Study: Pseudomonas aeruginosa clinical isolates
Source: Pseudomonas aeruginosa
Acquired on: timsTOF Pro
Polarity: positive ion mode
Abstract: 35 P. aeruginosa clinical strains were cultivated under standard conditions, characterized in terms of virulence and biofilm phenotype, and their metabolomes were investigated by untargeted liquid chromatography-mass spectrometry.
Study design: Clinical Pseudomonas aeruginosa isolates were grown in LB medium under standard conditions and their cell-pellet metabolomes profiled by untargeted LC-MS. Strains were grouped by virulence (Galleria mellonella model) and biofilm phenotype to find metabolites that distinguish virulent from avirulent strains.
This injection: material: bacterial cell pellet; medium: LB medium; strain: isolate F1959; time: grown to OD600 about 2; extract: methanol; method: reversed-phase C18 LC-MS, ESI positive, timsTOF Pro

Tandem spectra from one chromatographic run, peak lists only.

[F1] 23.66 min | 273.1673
{"peakList": [[46.0638, 7], [55.0519, 4], [118.0647, 7], [155.0501, 12], [176.1055, 9], [187.0347, 5], [203.0645, 4], [273.1672, 100]]}

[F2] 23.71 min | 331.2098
{"peakList": [[80.0622, 4], [98.9846, 10], [134.0970, 4], [135.0786, 5], [143.0731, 6], [153.0602, 7], [158.0989, 3], [171.1026, 9], [195.1187, 4], [231.1015, 5], [238.1590, 5], [259.1295, 6], [263.1310, 3], [299.1516, 5], [301.0767, 3], [301.1768, 4], [302.1732, 4], [316.1766, 5], [316.1960, 4], [331.2099, 100]]}

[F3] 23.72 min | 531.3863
{"peakList": [[73.0097, 4], [91.9921, 6], [105.0690, 5], [121.1031, 8], [122.9261, 5], [145.0895, 8], [158.0978, 3], [158.9658, 5], [161.0417, 3], [174.1309, 3], [175.1474, 4], [195.1011, 5], [210.1268, 3], [213.1475, 4], [221.1141, 6], [224.1410, 4], [224.9459, 4], [226.9590, 5], [240.1731, 6], [259.1293, 4], [261.1032, 6], [266.1924, 4], [310.1563, 4], [319.2332, 3], [324.2625, 5], [359.2107, 6], [411.1801, 4], [430.9206, 3], [431.3285, 4], [472.3996, 3], [474.4152, 9], [503.3289, 3], [517.4551, 4], [529.5130, 4], [529.5502, 3], [531.3852, 100]]}

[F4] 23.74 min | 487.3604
{"peakList": [[80.9475, 11], [81.0183, 5], [90.9756, 9], [94.0275, 5], [98.1071, 4], [107.0865, 3], [158.9631, 9], [165.1123, 8], [170.0964, 5], [176.0654, 4], [194.1152, 9], [195.1184, 3], [210.1297, 4], [216.9202, 4], [226.9503, 19], [235.1500, 5], [267.2013, 3], [275.1650, 3], [277.1765, 3], [295.3244, 2], [302.1624, 5], [304.1991, 3], [311.7534, 2], [362.2821, 4], [379.1888, 5], [387.1920, 3], [429.3865, 3], [445.3405, 3], [447.3482, 3], [485.3944, 2], [487.3594, 100]]}

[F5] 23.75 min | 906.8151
{"peakList": [[90.9772, 100], [91.9786, 5], [118.0873, 5], [121.0137, 9], [156.9569, 12], [158.9635, 29], [174.1254, 12], [180.0450, 7], [184.1097, 6], [190.1230, 7], [218.9226, 7], [224.9861, 7], [226.9516, 64], [303.0846, 4], [305.1115, 6], [310.9123, 10], [320.1328, 5], [362.9255, 29], [385.1754, 5], [386.0795, 7], [430.0943, 8], [430.9126, 27], [431.9215, 5], [433.2933, 7], [435.3042, 5], [477.0056, 5], [484.7998, 8], [485.2800, 4], [498.9049, 9], [512.8449, 7], [557.1674, 5], [616.2838, 5], [640.3234, 6], [734.5939, 4], [795.5414, 4], [874.0803, 5]]}

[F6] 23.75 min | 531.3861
{"peakList": [[90.9772, 6], [116.0610, 6], [158.0961, 4], [158.9666, 14], [172.1137, 7], [181.0858, 5], [191.0770, 3], [200.1428, 7], [205.0873, 5], [212.1035, 4], [220.1157, 4], [226.9513, 18], [228.1740, 8], [237.1417, 7], [251.1690, 4], [253.1453, 5], [258.1373, 4], [273.1365, 5], [292.2049, 3], [294.2282, 4], [298.9708, 3], [302.1495, 4], [307.2324, 6], [331.2131, 5], [334.2526, 4], [358.2216, 4], [403.3181, 4], [433.3717, 4], [439.1841, 5], [439.2732, 4], [460.2132, 5], [490.4165, 4], [514.4438, 3], [529.4374, 5], [529.4622, 4], [531.3851, 100]]}

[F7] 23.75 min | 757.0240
{"peakList": [[59.0483, 3], [99.0488, 6], [112.1115, 2], [120.0777, 4], [135.0817, 3], [140.1466, 4], [141.0709, 2], [145.9636, 2], [149.0945, 4], [150.0913, 3], [156.9532, 4], [165.1122, 5], [166.0858, 4], [191.1441, 4], [192.1484, 3], [204.1505, 3], [247.2037, 6], [269.1703, 4], [276.2407, 3], [281.9370, 4], [290.2472, 3], [304.2640, 3], [344.2926, 13], [345.2953, 4], [392.3252, 3], [430.0946, 4], [439.3353, 4], [505.3479, 4], [550.4617, 33], [551.4620, 9], [552.4705, 8], [553.3489, 4], [556.3322, 3], [755.0587, 4], [755.5037, 4], [757.0259, 100]]}

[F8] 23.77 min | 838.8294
{"peakList": [[90.9773, 100], [156.9573, 4], [158.9640, 36], [226.9505, 77], [283.2641, 3], [362.9259, 29], [363.9290, 5], [379.1762, 4], [430.9142, 16], [431.9165, 3], [486.4137, 7], [498.9032, 4], [525.3494, 4], [564.8856, 3], [586.5285, 3], [651.6833, 6], [837.1024, 5]]}

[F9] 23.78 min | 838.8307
{"peakList": [[85.1028, 7], [90.9767, 100], [91.9799, 5], [129.9887, 5], [135.0058, 4], [156.9551, 5], [158.0951, 5], [158.9635, 33], [174.1267, 5], [188.1414, 5], [197.0609, 7], [226.9520, 88], [227.9531, 4], [231.1031, 6], [292.9307, 5], [294.9359, 15], [295.1517, 4], [295.9454, 4], [299.0465, 4], [339.1845, 3], [345.1521, 4], [345.1927, 4], [361.9183, 5], [362.9278, 21], [363.9265, 4], [399.2379, 3], [416.2708, 4], [430.9124, 19], [431.0632, 4], [498.8961, 10], [507.4160, 5], [514.8801, 6], [552.5499, 3], [688.3729, 5], [808.0549, 6], [836.7886, 9]]}

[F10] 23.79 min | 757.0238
{"peakList": [[59.0369, 6], [98.0951, 4], [99.0989, 3], [112.1117, 6], [158.9669, 3], [164.1083, 4], [172.9785, 4], [174.1306, 7], [187.0340, 3], [207.1684, 4], [217.1595, 4], [224.9395, 3], [226.9534, 4], [247.2039, 5], [266.1628, 3], [276.2343, 4], [290.2526, 4], [304.2658, 8], [316.2632, 5], [344.2932, 9], [438.3390, 6], [456.4156, 3], [484.9326, 3], [484.9561, 3], [540.8893, 3], [550.4590, 33], [551.4639, 15], [552.4664, 4], [553.4647, 4], [622.4200, 6], [662.5793, 2], [691.4547, 2], [737.5027, 3], [739.6921, 4], [755.2869, 3], [757.0251, 100]]}

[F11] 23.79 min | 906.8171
{"peakList": [[80.0485, 4], [89.0573, 8], [90.9765, 100], [149.1344, 4], [156.9529, 9], [158.9646, 23], [174.1262, 7], [179.0039, 5], [190.1226, 7], [224.9393, 5], [226.9509, 60], [238.1608, 7], [292.9346, 4], [294.9363, 9], [295.9452, 7], [329.1925, 3], [362.9265, 32], [365.0293, 4], [373.2580, 6], [394.9314, 5], [397.2316, 5], [407.7677, 6], [428.9005, 3], [430.9149, 29], [431.9204, 5], [442.9134, 3], [564.8784, 4], [566.8914, 7], [578.5429, 4], [634.8785, 5], [795.5410, 5], [814.4733, 3], [841.5718, 3], [891.5978, 5]]}

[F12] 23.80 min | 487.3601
{"peakList": [[81.0171, 3], [90.9755, 8], [133.0989, 4], [144.0818, 5], [145.9653, 3], [158.1531, 4], [158.9499, 3], [158.9628, 8], [165.1139, 11], [169.0883, 4], [194.1149, 17], [195.1187, 6], [196.0958, 5], [198.1317, 3], [216.9211, 3], [217.0112, 3], [218.1006, 5], [222.1323, 4], [226.9520, 3], [274.2508, 3], [281.9392, 4], [285.0714, 3], [306.2434, 3], [308.2389, 3], [351.0774, 3], [352.8997, 3], [353.1589, 3], [372.3617, 6], [388.2915, 3], [401.1995, 3], [406.2608, 5], [446.3502, 4], [447.3666, 2], [473.2480, 4], [485.3949, 4], [487.3604, 100]]}

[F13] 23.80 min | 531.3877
{"peakList": [[62.9788, 5], [90.9769, 6], [117.0640, 5], [123.1161, 6], [162.1288, 5], [180.1818, 5], [199.1402, 4], [212.1445, 7], [223.1301, 5], [226.9532, 11], [230.0945, 6], [234.1267, 3], [236.1464, 4], [247.1297, 4], [250.1572, 7], [258.0771, 3], [263.1642, 7], [266.1883, 3], [272.1911, 4], [279.1970, 4], [295.0840, 5], [314.1979, 6], [327.2204, 3], [354.3177, 4], [362.2997, 5], [376.2968, 6], [398.1823, 2], [404.3289, 4], [413.2683, 3], [415.3152, 2], [447.3931, 6], [489.4138, 5], [491.4257, 3], [529.4152, 4], [529.4574, 4], [531.3849, 100]]}

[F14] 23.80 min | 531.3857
{"peakList": [[90.9764, 8], [101.0743, 14], [106.9514, 4], [109.1025, 6], [122.9231, 9], [124.0808, 10], [129.0438, 5], [158.9597, 24], [174.1332, 9], [191.0308, 5], [191.0683, 6], [206.1170, 8], [208.1083, 8], [224.1384, 8], [226.9488, 12], [233.1230, 6], [256.2094, 6], [259.0558, 6], [266.1899, 5], [290.1909, 5], [301.1824, 7], [303.1583, 5], [317.2234, 9], [322.2527, 11], [346.2430, 6], [388.3005, 6], [460.2770, 4], [460.3829, 4], [478.2191, 6], [488.3066, 6], [490.4073, 4], [492.3347, 5], [501.4246, 4], [514.4570, 9], [529.3479, 6], [531.3857, 100]]}

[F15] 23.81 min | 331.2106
{"peakList": [[128.9526, 4], [134.0966, 7], [144.0834, 3], [171.1032, 7], [172.1091, 3], [194.1167, 6], [197.0802, 3], [245.0982, 5], [249.1512, 4], [258.1287, 4], [262.0738, 7], [299.1535, 6], [302.1710, 5], [315.1903, 13], [329.2892, 4], [331.2101, 100]]}

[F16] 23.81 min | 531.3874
{"peakList": [[64.9761, 9], [82.9437, 6], [90.9750, 8], [93.0686, 9], [121.0875, 11], [158.9669, 11], [170.0889, 6], [174.1282, 6], [214.1588, 4], [226.9511, 11], [227.1684, 4], [236.1452, 5], [237.1486, 4], [250.1587, 5], [252.1708, 5], [277.1842, 6], [281.1108, 7], [292.2078, 9], [304.1438, 4], [320.2525, 4], [326.2828, 7], [327.0419, 8], [342.1491, 8], [346.2567, 8], [347.2551, 6], [355.2168, 4], [420.3603, 8], [432.3596, 4], [453.4207, 7], [465.2903, 4], [487.4156, 6], [529.3516, 5], [529.4401, 4], [529.4618, 10], [529.5619, 5], [531.3855, 100]]}

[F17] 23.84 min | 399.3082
{"peakList": [[81.0174, 11], [95.0108, 5], [95.0287, 4], [101.0701, 11], [136.0736, 4], [158.0941, 3], [165.1114, 3], [177.0151, 7], [179.1064, 7], [193.0860, 4], [198.1280, 4], [210.1108, 5], [263.0878, 6], [282.2051, 5], [303.1494, 4], [314.2817, 5], [367.1940, 7], [369.8385, 6], [399.3080, 100]]}

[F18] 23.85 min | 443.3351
{"peakList": [[101.0709, 7], [120.0797, 7], [132.1047, 7], [158.0994, 5], [162.1270, 6], [174.1270, 7], [189.1087, 11], [189.1465, 9], [204.0868, 6], [246.1297, 6], [286.1743, 5], [343.2982, 4], [372.3596, 8], [398.3700, 4], [443.3350, 100]]}

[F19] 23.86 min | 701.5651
{"peakList": [[73.0456, 3], [90.9766, 67], [101.0719, 5], [158.9642, 14], [182.0990, 3], [226.9525, 93], [278.1836, 3], [294.9411, 5], [362.9303, 11], [363.9336, 3], [405.2249, 3], [432.9143, 4], [699.2162, 4], [701.5629, 100]]}

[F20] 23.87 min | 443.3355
{"peakList": [[101.0694, 4], [106.9510, 5], [170.9705, 4], [174.1284, 11], [212.1472, 3], [275.1076, 4], [276.1520, 4], [307.1804, 3], [325.1685, 3], [342.2264, 3], [443.3342, 100]]}

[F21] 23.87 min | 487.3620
{"peakList": [[57.0699, 7], [80.9479, 9], [81.0171, 13], [101.0697, 7], [147.0978, 6], [149.0009, 4], [150.8674, 2], [161.1187, 3], [165.1131, 15], [174.1329, 5], [183.1013, 6], [193.1124, 3], [194.1139, 19], [194.8227, 3], [209.1194, 3], [216.9232, 11], [222.1273, 6], [226.9514, 6], [233.1142, 4], [251.1588, 4], [275.1694, 5], [305.1099, 3], [350.2281, 4], [351.2910, 3], [352.1400, 4], [356.2350, 6], [385.1776, 3], [407.3450, 5], [458.3763, 4], [469.3229, 3], [487.3612, 100]]}

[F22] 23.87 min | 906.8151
{"peakList": [[68.0222, 8], [90.9766, 100], [108.0828, 6], [148.9561, 8], [156.9554, 11], [158.9658, 20], [180.9985, 5], [190.1248, 9], [197.0099, 5], [207.0373, 10], [225.9459, 4], [226.9509, 63], [231.9285, 5], [242.0949, 5], [294.9359, 8], [305.1067, 6], [320.9661, 3], [343.2195, 4], [348.1632, 5], [355.0694, 5], [361.1680, 7], [362.9290, 16], [384.1602, 3], [429.9068, 7], [430.9134, 23], [439.2773, 5], [443.2705, 5], [496.8336, 4], [496.8932, 9], [498.9030, 6], [577.3724, 6], [577.4590, 6], [704.4631, 6], [736.3065, 5], [873.6129, 5], [904.8224, 4]]}

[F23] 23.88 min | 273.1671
{"peakList": [[127.0381, 8], [144.0458, 5], [188.0067, 5], [205.0448, 5], [237.1650, 5], [273.1670, 100]]}

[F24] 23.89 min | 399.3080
{"peakList": [[59.0599, 9], [62.9817, 8], [67.0029, 4], [81.0177, 30], [90.9758, 13], [91.9798, 7], [102.1250, 7], [108.0423, 8], [136.0740, 9], [154.0686, 5], [182.1007, 3], [189.1530, 5], [193.1120, 4], [194.1143, 12], [198.1309, 4], [202.1603, 6], [208.1130, 5], [242.1124, 5], [263.1212, 3], [286.1548, 5], [287.1477, 6], [299.1620, 4], [383.1689, 4], [399.3077, 100]]}

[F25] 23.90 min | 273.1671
{"peakList": [[82.0253, 8], [125.0236, 11], [131.9623, 5], [160.9703, 4], [172.9872, 8], [191.1808, 7], [227.0219, 10], [229.1327, 5], [273.1682, 100]]}

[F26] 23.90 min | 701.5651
{"peakList": [[73.0464, 6], [85.0637, 3], [87.0413, 4], [90.9763, 60], [158.9630, 4], [226.9519, 100], [227.9553, 8], [266.9985, 6], [292.9286, 7], [362.9269, 12], [520.4996, 3], [699.6619, 3], [701.5649, 65]]}

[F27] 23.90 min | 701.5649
{"peakList": [[73.0461, 12], [90.9762, 58], [91.9800, 7], [101.0694, 4], [132.0826, 5], [157.0906, 4], [158.9654, 16], [174.1266, 4], [177.1167, 4], [198.9965, 3], [209.0362, 3], [225.0161, 4], [226.0428, 3], [226.9518, 100], [250.1573, 4], [250.9675, 3], [281.0480, 4], [292.9272, 3], [294.9387, 7], [296.0944, 3], [327.2035, 4], [362.9250, 8], [371.0960, 4], [390.3185, 4], [391.1768, 4], [429.0951, 3], [661.5338, 3], [699.4690, 3], [701.5647, 74]]}

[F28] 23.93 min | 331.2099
{"peakList": [[80.0225, 10], [105.0708, 13], [128.9567, 9], [139.0631, 7], [143.0865, 8], [158.0963, 7], [174.1248, 4], [184.1115, 8], [209.1213, 5], [222.1275, 7], [246.1327, 4], [286.1475, 5], [286.2289, 5], [299.1546, 8], [300.1580, 7], [302.1713, 5], [315.1870, 4], [331.2092, 100]]}

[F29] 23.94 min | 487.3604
{"peakList": [[81.0202, 5], [85.0999, 6], [90.9753, 4], [120.0796, 4], [155.1084, 3], [158.0979, 4], [158.9651, 14], [165.1134, 21], [167.0835, 5], [170.0971, 4], [194.1145, 14], [204.0891, 4], [220.1132, 4], [226.9500, 8], [227.9599, 4], [238.1035, 4], [247.1345, 5], [251.1693, 5], [269.2108, 6], [276.1700, 3], [292.1963, 3], [293.9465, 3], [306.2333, 3], [307.2400, 3], [351.2502, 4], [363.9619, 3], [382.2529, 3], [441.4134, 3], [445.3405, 3], [447.3617, 4], [458.7450, 4], [479.7958, 6], [487.3607, 100]]}

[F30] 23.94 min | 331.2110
{"peakList": [[73.0273, 5], [158.0957, 15], [159.1004, 5], [171.0647, 4], [171.1057, 7], [174.1283, 4], [184.1160, 4], [188.1423, 4], [212.2340, 7], [217.0970, 5], [224.1364, 5], [245.1204, 4], [255.1521, 6], [286.1444, 6], [300.1558, 4], [315.1857, 3], [316.1490, 8], [331.2093, 100]]}

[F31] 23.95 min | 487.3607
{"peakList": [[80.9459, 11], [90.9772, 9], [94.0252, 16], [101.0725, 7], [102.1289, 6], [103.0836, 3], [131.0720, 5], [135.1038, 7], [148.9354, 3], [150.0893, 13], [158.0940, 4], [158.9649, 7], [165.1159, 15], [170.0959, 3], [194.1146, 12], [195.1259, 2], [207.0915, 5], [209.1153, 4], [212.0932, 2], [216.9256, 5], [226.9521, 8], [235.1333, 5], [239.0931, 4], [259.1313, 6], [297.1116, 4], [347.2611, 4], [352.2430, 5], [353.2494, 3], [402.3105, 4], [414.3167, 5], [432.3021, 4], [432.3532, 4], [458.3751, 6], [459.3902, 4], [460.8766, 4], [487.3615, 100]]}

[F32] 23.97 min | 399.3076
{"peakList": [[55.0533, 6], [81.0181, 12], [94.0264, 6], [101.0726, 14], [134.0587, 5], [137.0818, 8], [150.0983, 6], [157.0902, 3], [164.1041, 3], [165.1120, 5], [172.1119, 5], [174.1373, 5], [184.1137, 5], [194.1127, 5], [224.1427, 2], [263.0932, 3], [295.9377, 2], [300.1779, 3], [320.2646, 3], [356.2195, 5], [357.1456, 4], [399.3073, 100]]}

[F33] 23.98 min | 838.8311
{"peakList": [[90.9762, 100], [91.9799, 6], [138.9754, 7], [156.9573, 7], [158.9625, 24], [173.1071, 11], [184.9777, 9], [200.1021, 8], [226.9529, 66], [227.0928, 10], [228.9530, 9], [229.0425, 9], [254.9993, 7], [256.9632, 5], [284.0521, 8], [284.2659, 7], [292.9286, 11], [294.9436, 7], [338.2874, 8], [362.9258, 63], [363.9424, 6], [393.1982, 5], [430.9151, 23], [432.9279, 5], [473.3606, 11], [498.9003, 16], [499.3744, 8], [508.4226, 5], [509.4291, 7], [579.3361, 6], [588.3850, 6], [616.3583, 8], [654.4355, 11], [701.5591, 6], [808.1138, 6], [836.5934, 22]]}

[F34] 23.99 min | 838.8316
{"peakList": [[90.9773, 100], [91.9786, 7], [102.1280, 3], [135.0970, 5], [145.0891, 5], [156.9572, 4], [158.9655, 21], [174.1282, 6], [190.1587, 3], [226.9527, 72], [229.1041, 6], [231.0992, 6], [283.1548, 4], [294.9378, 12], [301.1720, 5], [362.9288, 17], [364.9294, 5], [405.1989, 5], [430.9129, 30], [498.9081, 4], [509.4225, 4], [566.8828, 4], [588.4538, 4], [651.9395, 4], [804.0909, 6], [805.8022, 4], [816.8897, 5], [836.7806, 5]]}

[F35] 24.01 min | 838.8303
{"peakList": [[90.9761, 100], [91.9768, 4], [112.9587, 5], [125.0905, 5], [140.0815, 4], [149.1361, 4], [156.9549, 6], [158.9644, 13], [159.1215, 5], [174.1249, 4], [175.1308, 4], [188.1478, 5], [189.1668, 5], [224.9459, 5], [225.0493, 6], [226.9522, 84], [227.9534, 5], [246.0939, 5], [294.9400, 7], [334.9259, 4], [337.1718, 4], [360.9207, 4], [362.9256, 24], [371.2471, 5], [375.7483, 4], [388.1886, 6], [430.9116, 22], [438.7900, 7], [498.9004, 7], [579.3615, 6], [611.9085, 5], [614.5123, 4], [706.1506, 7], [728.4990, 6], [807.5696, 5], [836.7881, 10]]}

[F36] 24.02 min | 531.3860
{"peakList": [[90.9737, 7], [158.9645, 16], [174.1274, 10], [176.9379, 3], [182.0690, 6], [185.1200, 3], [191.0763, 6], [192.9692, 2], [209.1163, 4], [215.0241, 4], [224.1423, 4], [226.9501, 12], [239.1489, 4], [251.1682, 3], [265.2548, 4], [268.2045, 7], [275.0593, 5], [290.1530, 4], [291.1930, 6], [292.2067, 6], [322.2524, 6], [335.2576, 5], [336.2703, 9], [337.2333, 5], [374.2279, 4], [376.2979, 5], [432.3618, 3], [439.2135, 7], [472.3932, 4], [502.4389, 4], [529.3719, 4], [529.4452, 8], [529.5529, 5], [531.3876, 100]]}

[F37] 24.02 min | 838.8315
{"peakList": [[55.0528, 5], [90.9766, 50], [158.9650, 16], [159.0987, 3], [159.1180, 4], [174.1267, 6], [198.1243, 7], [213.1457, 4], [226.9513, 100], [227.9581, 3], [284.0508, 3], [291.0800, 4], [294.9394, 11], [315.1832, 4], [322.7062, 6], [335.1202, 3], [347.1621, 6], [358.2424, 5], [362.9067, 5], [362.9261, 32], [377.2989, 7], [416.2332, 3], [417.3303, 6], [430.9109, 19], [446.2810, 6], [465.1797, 3], [489.3357, 6], [508.4077, 4], [544.3807, 5], [566.8870, 9], [568.8857, 5], [603.4081, 4], [676.6056, 3], [690.3307, 3], [820.5894, 4]]}

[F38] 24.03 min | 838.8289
{"peakList": [[90.9765, 100], [130.1593, 3], [133.0640, 3], [134.0967, 6], [156.9565, 6], [158.9640, 14], [224.9409, 4], [226.9507, 68], [227.9485, 3], [294.9381, 7], [307.1255, 6], [319.1348, 4], [362.9275, 31], [363.9416, 4], [430.9164, 18], [431.9163, 8], [432.3607, 3], [498.9001, 6], [554.3415, 4], [560.3311, 3], [633.4459, 4], [690.8452, 4], [697.5969, 5], [808.3436, 3], [837.0861, 6]]}

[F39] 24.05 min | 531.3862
{"peakList": [[120.9656, 3], [122.1003, 6], [132.0820, 8], [134.0601, 5], [147.0025, 4], [167.0857, 5], [171.1024, 4], [173.0978, 4], [174.1265, 4], [184.1116, 3], [203.0822, 7], [222.1301, 5], [224.1426, 3], [226.9527, 7], [234.1229, 3], [250.1195, 2], [250.1556, 6], [264.1766, 4], [278.1892, 5], [280.1141, 3], [303.1778, 4], [306.2186, 2], [308.2358, 6], [333.2418, 3], [401.1816, 3], [416.3297, 4], [432.3637, 2], [443.2535, 4], [446.3673, 2], [458.3870, 4], [460.3956, 2], [489.4279, 4], [529.3996, 3], [529.4682, 3], [531.3854, 100]]}

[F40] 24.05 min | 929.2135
{"peakList": [[73.0462, 19], [77.0036, 3], [132.0825, 3], [147.0661, 11], [149.0457, 8], [158.9655, 5], [207.0335, 15], [208.0472, 3], [225.0445, 5], [227.0382, 4], [250.9729, 4], [265.0205, 7], [267.0002, 4], [270.9749, 3], [281.0493, 11], [283.0432, 5], [283.0627, 4], [284.0484, 4], [299.0613, 4], [342.0167, 4], [342.0357, 3], [343.0164, 6], [355.0692, 8], [356.0733, 7], [356.0887, 4], [357.0656, 5], [358.0696, 7], [371.1054, 3], [372.1056, 4], [373.1089, 3], [374.0809, 5], [374.0993, 3], [429.0899, 4], [447.1254, 3], [926.6219, 3], [929.2146, 100]]}
